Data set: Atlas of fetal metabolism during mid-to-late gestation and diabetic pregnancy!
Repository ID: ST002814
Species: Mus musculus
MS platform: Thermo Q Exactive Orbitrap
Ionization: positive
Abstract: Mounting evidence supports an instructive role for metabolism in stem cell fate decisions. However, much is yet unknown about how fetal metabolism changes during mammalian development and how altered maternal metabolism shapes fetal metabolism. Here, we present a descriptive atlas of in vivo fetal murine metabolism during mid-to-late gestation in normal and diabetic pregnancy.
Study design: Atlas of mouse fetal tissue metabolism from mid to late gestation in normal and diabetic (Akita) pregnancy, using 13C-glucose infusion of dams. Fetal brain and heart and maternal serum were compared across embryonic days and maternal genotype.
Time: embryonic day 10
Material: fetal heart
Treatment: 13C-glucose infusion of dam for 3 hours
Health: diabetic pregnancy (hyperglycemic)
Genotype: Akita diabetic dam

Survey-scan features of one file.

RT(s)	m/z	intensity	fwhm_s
647	224.9796	2.2e4	24
647	318.8934	1.9e4	31
647	240.9159	1.8e4	34
647	484.9769	1.8e4	21
647	300.9748	1.8e4	27
647	506.9606	1.5e4	24
647	240.9575	1.3e4	24
647	297.9075	1.1e4	24
647	220.0824	9.8e3	30
647	310.0093	8.9e3	13
647	547.9731	8.5e3	24
647	523.9728	6.7e3	20
647	281.9300	6.3e3	13
647	240.0498	6.2e3	28
647	169.0865	4.1e3	24
650	179.1291	7.0e4	28
650	215.0168	3.5e4	17
650	262.8980	1.7e4	20
650	264.0722	1.2e4	17
650	157.0362	1.2e4	17
650	230.1981	1.1e4	31
650	238.0929	1.0e4	41
650	223.9456	9.4e3	21
650	180.8951	8.2e3	24
650	297.0574	5.2e3	14
650	104.0598	5.1e3	24
654	195.9691	5.5e3	57
658	191.1397	2.1e5	21
658	606.0860	2.1e4	18
658	174.1607	9.7e3	31
658	609.0957	8.7e3	14
658	157.1704	8.2e3	56
658	213.1213	8.2e3	18
658	171.0891	5.5e3	45
658	215.1582	4.3e3	39
661	212.1273	3.2e4	38
661	133.1137	2.8e4	21
661	133.1029	2.2e4	21
661	133.1381	2.2e4	21
661	133.1020	1.2e4	25
661	177.0872	9.0e3	35
661	145.0976	7.9e3	369
661	253.0977	6.9e3	14
661	380.8584	4.4e3	21
665	115.0873	2.6e5	25
665	134.1010	2.1e5	21
665	155.0796	8.3e4	21
665	220.9258	3.6e4	60
665	240.9255	2.6e4	49
665	144.9279	2.2e4	67
665	163.1082	2.2e4	28
665	177.0616	1.9e4	25
665	344.1857	1.9e4	25
665	354.0367	1.4e4	57
665	244.0340	1.1e4	71
665	316.9619	1.0e4	43
665	195.0597	1.0e4	21
665	275.0384	1.0e4	21
665	70.0662	9.8e3	18
665	136.1077	9.3e3	21
665	177.9581	7.7e3	67
665	196.0938	7.3e3	21
665	253.0565	6.8e3	14
665	128.0825	6.4e3	32
665	299.9505	5.9e3	42
665	275.9351	5.2e3	32
665	236.8997	4.9e3	49
665	236.9956	4.6e3	21
665	118.1009	4.3e3	25
668	142.9486	1.5e5	67
668	133.0808	3.1e4	14
668	133.0564	2.4e4	21
668	158.9225	2.2e4	64
668	262.9075	2.2e4	46
668	260.0113	1.6e4	77
668	300.8922	1.5e4	46
668	483.9931	1.2e4	28
668	205.0049	1.1e4	67
668	274.0576	1.0e4	60
668	243.1585	7.8e3	21
668	198.9062	7.3e3	53
668	171.0536	6.6e3	14
668	176.9241	5.9e3	49
668	296.9618	5.6e3	42
668	166.9755	4.7e3	53
672	189.1352	1.9e5	25
672	306.0938	3.5e4	21
672	328.0758	1.6e4	14
672	133.1155	1.6e4	21
672	180.9045	1.2e4	61
672	297.9171	1.2e4	50
672	322.9662	7.3e3	50
672	340.8848	7.0e3	39
672	302.9667	5.2e3	46
672	203.9707	4.4e3	32
672	137.9808	4.2e3	49
672	231.1444	3.8e3	28
675	218.9847	4.7e4	74
675	212.0642	2.8e4	18
675	303.9217	9.3e3	46
675	242.9075	8.3e3	57
675	339.2651	6.3e3	71
675	79.0298	5.0e3	50
679	257.1538	1.3e5	84
679	164.9306	4.9e4	61
679	284.1975	4.4e4	142
679	183.1109	2.7e4	21
679	372.2169	9.8e3	18
679	161.1512	9.2e3	18
679	280.9846	8.9e3	71
679	428.2765	8.5e3	132
679	290.0352	7.7e3	71
679	161.1360	7.6e3	18
679	183.9752	6.6e3	61
679	259.1495	5.8e3	32
679	319.8991	5.7e3	39
679	346.9825	5.3e3	60
679	179.1073	3.9e3	18
679	223.9871	3.9e3	18
682	137.0714	9.9e4	28
682	203.0073	7.1e4	74
682	217.9508	3.8e4	67
682	306.0760	3.3e4	21
682	201.9733	2.9e4	71
682	466.1137	2.5e4	21
682	242.9999	2.4e4	67
682	424.1029	1.8e4	21
682	239.9331	1.4e4	61
682	469.1239	1.3e4	18
682	222.9213	1.2e4	60
682	205.0932	1.1e4	18
682	328.0582	9.9e3	14
682	209.0696	9.2e3	77
682	281.0879	8.1e3	18
682	186.9125	7.0e3	53
682	162.1261	6.6e3	14
682	205.1190	6.0e3	21
682	238.8991	5.1e3	35
682	351.9381	4.8e3	42
682	100.0251	4.5e3	42
682	268.1044	4.4e3	32
682	251.9787	3.8e3	39
686	223.9551	2.6e4	61
686	203.1510	8.5e3	21
686	273.9607	6.2e3	64
686	404.8658	5.7e3	53
686	212.0340	5.7e3	60
686	78.9566	4.5e3	49
686	171.1210	4.3e3	39
686	304.9375	4.0e3	42
686	118.0511	3.7e3	43
689	186.9447	1.5e4	56
689	75.0562	8.9e3	28
689	136.9503	7.2e3	50
689	239.9648	6.3e3	53
689	124.0044	4.2e3	32
689	123.0077	4.0e3	25
693	250.9948	5.6e3	53
696	603.0258	4.1e4	22
696	604.0895	3.2e4	18
696	422.0368	1.7e4	18
696	255.0981	1.6e4	28
696	251.1606	1.4e4	25
696	609.0463	1.0e4	14
696	581.0427	9.3e3	14
696	277.0956	4.9e3	14
696	216.1237	4.8e3	42
696	313.0008	4.5e3	35
696	190.1444	4.0e3	32
696	342.2027	3.6e3	32
700	598.0694	1.3e5	18
700	405.0101	3.5e4	22
700	601.0794	2.6e4	18
700	625.0078	1.3e4	18
700	603.0860	8.7e3	14
700	402.8765	8.5e3	56
700	606.0362	7.5e3	14
700	160.1085	5.9e3	49
700	216.1965	3.7e3	18
704	380.8950	9.8e3	189
707	74.0974	1.1e5	200
707	212.0198	1.0e4	18
707	324.8993	7.3e3	179
707	246.9226	6.8e3	56
707	320.9282	6.4e3	74
707	193.0024	3.9e3	18
711	246.1818	1.3e5	28
711	302.9175	9.7e3	189
711	452.0981	7.1e3	14
711	300.9290	4.7e3	14
711	405.2004	4.6e3	53
711	358.9130	4.4e3	42
714	325.1612	7.2e4	24
714	84.0814	2.1e4	18
714	347.1430	1.3e4	21
714	523.9994	1.2e4	31
714	487.2141	1.1e4	21
714	167.0477	6.2e3	21
714	434.0393	5.1e3	25
718	204.1350	1.0e4	21
718	242.1584	6.1e3	35
721	147.1603	1.0e5	14
721	212.1779	3.5e4	75
721	320.2187	2.8e4	24
721	147.1044	2.6e4	27
721	345.0496	1.2e4	24
721	258.1573	1.2e4	67
721	139.1122	9.9e3	415
721	200.2017	8.7e3	379
721	326.2388	8.5e3	24
721	173.1291	7.4e3	256
721	164.0923	6.8e3	338
721	380.1713	6.4e3	21
721	247.0440	6.3e3	17
721	279.0940	6.2e3	154
721	395.0534	5.9e3	21
721	250.1808	5.7e3	218
721	244.2275	5.2e3	31
721	185.1544	5.1e3	132
721	215.1581	4.8e3	104
725	191.0772	2.1e5	24
725	293.2189	1.6e5	17
725	148.1103	1.0e5	24
725	191.1032	9.5e4	24
725	251.1358	6.9e4	28
725	267.1134	5.8e4	28
725	84.0816	5.7e4	21
725	209.0754	5.7e4	28
725	315.1884	5.4e4	17
725	185.0692	5.2e4	21
725	212.0618	5.0e4	54
725	210.1093	4.9e4	24
725	315.2009	4.9e4	17
725	226.0868	4.8e4	28
725	212.1063	4.0e4	144
725	267.0721	3.9e4	24
725	267.0596	3.4e4	24
725	129.1028	3.4e4	24
725	331.1657	3.1e4	17
725	369.0569	3.1e4	24
725	315.1590	3.1e4	31
725	289.0542	3.0e4	27
725	212.1040	2.9e4	104
725	266.0794	2.8e4	31
725	337.1829	2.7e4	17
725	174.1243	2.6e4	24
725	337.1706	2.5e4	17
725	231.0698	2.5e4	34
725	207.0514	2.4e4	24
725	289.0418	2.0e4	31
725	363.0472	2.0e4	24
725	347.0750	1.9e4	28
725	139.1234	1.9e4	203
725	249.0678	1.8e4	34
725	125.0384	1.7e4	287
725	359.1652	1.7e4	17
725	225.0530	1.6e4	31
725	207.0925	1.6e4	24
725	353.1479	1.5e4	17
725	469.0171	1.5e4	24
725	324.0638	1.4e4	24
725	427.0417	1.4e4	28
725	449.0233	1.3e4	24
725	475.1703	1.3e4	17
725	195.0923	1.2e4	24
725	317.2191	1.2e4	17
725	225.0908	1.2e4	24
725	447.0346	1.1e4	28
725	285.0700	1.1e4	24
725	112.0764	1.1e4	34
725	283.0371	9.6e3	28
725	311.0361	9.3e3	24
725	402.1654	8.7e3	17
725	217.1802	8.5e3	372
725	167.1548	8.3e3	63
725	291.0797	8.1e3	14
725	368.0608	7.3e3	21
725	291.0243	7.3e3	24
725	157.0864	7.2e3	352
725	172.1133	7.2e3	21
725	373.0713	7.2e3	17
725	329.0647	7.1e3	21
725	429.1431	7.1e3	14
725	128.0712	7.0e3	129
725	249.1968	6.8e3	308
725	435.1605	6.7e3	14
725	416.0290	6.5e3	28
725	75.1007	6.5e3	105
725	102.1285	6.2e3	95
725	299.2588	5.4e3	186
725	79.0145	5.2e3	104
725	150.0766	4.9e3	136
725	187.1334	4.9e3	108
728	147.0663	1.1e5	14
728	147.1338	8.4e4	24
728	173.1098	3.9e4	28
728	212.0149	3.3e4	54
728	213.0952	2.8e4	217
728	413.1655	2.1e4	17
728	273.0692	1.3e4	21
728	431.0128	1.2e4	28
728	228.1194	1.2e4	14
728	212.1123	1.1e4	31
728	211.0729	1.0e4	24
728	351.0462	9.5e3	24
728	212.1741	8.9e3	31
728	82.0146	8.1e3	150
728	243.1379	7.4e3	31
728	365.0366	7.1e3	21
728	415.2122	7.0e3	187
728	551.0087	6.9e3	21
728	188.0925	6.4e3	262
728	150.0272	6.2e3	115
728	284.0774	6.1e3	17
728	226.1806	5.7e3	301
728	385.0297	5.4e3	27
728	315.1502	5.3e3	69
728	195.0658	5.1e3	14
728	226.0983	5.1e3	125
728	161.0926	4.9e3	56
728	284.2953	4.6e3	126
731	147.0951	6.9e4	14
731	212.1310	3.9e4	38
731	212.0648	3.4e4	35
731	212.0539	1.4e4	82
731	187.0970	5.3e3	214
735	370.2343	5.0e3	246
735	118.0731	4.4e3	62
742	216.1966	4.2e3	77
745	175.0555	3.0e4	20
745	223.0970	9.8e3	396
745	183.1022	5.5e3	175
745	331.0027	5.1e3	105
749	139.0183	1.4e5	187
749	322.0776	1.0e5	20
749	175.1437	9.2e4	24
749	175.1821	7.0e4	24
749	175.1265	6.2e4	30
749	344.0594	3.7e4	20
749	175.0976	2.0e4	17
749	175.1015	1.8e4	34
749	180.1599	1.7e4	392
749	124.0417	1.3e4	270
749	179.0911	9.4e3	27
749	253.1806	8.7e3	376
749	142.1231	7.1e3	331
749	191.1283	6.9e3	256
749	216.1602	6.2e3	256
749	212.0709	6.2e3	48
749	178.9867	5.8e3	126
749	242.1585	5.5e3	41
749	185.1177	5.3e3	189
749	272.2589	5.0e3	30
749	258.2071	4.8e3	24
749	113.0716	4.4e3	102
752	158.0929	8.2e4	27
752	219.1092	3.0e4	24
752	386.2077	2.8e4	24
752	70.0654	2.2e4	13
752	244.9334	1.8e4	109
752	237.0817	1.7e4	24
752	295.0784	1.5e4	24
752	152.1286	1.4e4	386
752	212.1163	1.1e4	122
752	421.3229	1.1e4	238
752	253.0969	1.0e4	24
752	304.9920	9.6e3	130
752	215.1645	9.2e3	376
752	246.9225	8.6e3	95
752	183.0985	7.9e3	277
752	276.0749	7.6e3	20
752	157.1089	7.4e3	17
752	186.1130	7.3e3	369
752	91.0546	7.2e3	55
752	417.9579	6.4e3	66
752	358.9130	6.3e3	45
752	317.0607	6.0e3	13
752	156.1388	5.9e3	280
752	190.1445	5.8e3	37
752	153.1278	5.5e3	176
752	198.1496	4.9e3	126
752	495.9353	4.9e3	48
752	113.0968	4.7e3	70
752	197.1541	4.2e3	137
755	176.1170	2.0e5	27
755	164.0673	1.7e5	277
755	197.1015	1.6e5	24
755	123.0409	1.0e5	290
755	175.1802	8.0e4	17
755	175.1274	7.9e4	17
755	175.0939	7.3e4	24
755	219.0834	4.6e4	24
755	175.1512	3.6e4	27
755	238.1154	2.9e4	24
755	175.1359	2.7e4	27
755	165.0680	2.2e4	256
755	130.0980	2.0e4	30
755	313.9839	1.9e4	126
755	254.0930	1.8e4	24
755	212.1494	1.4e4	415
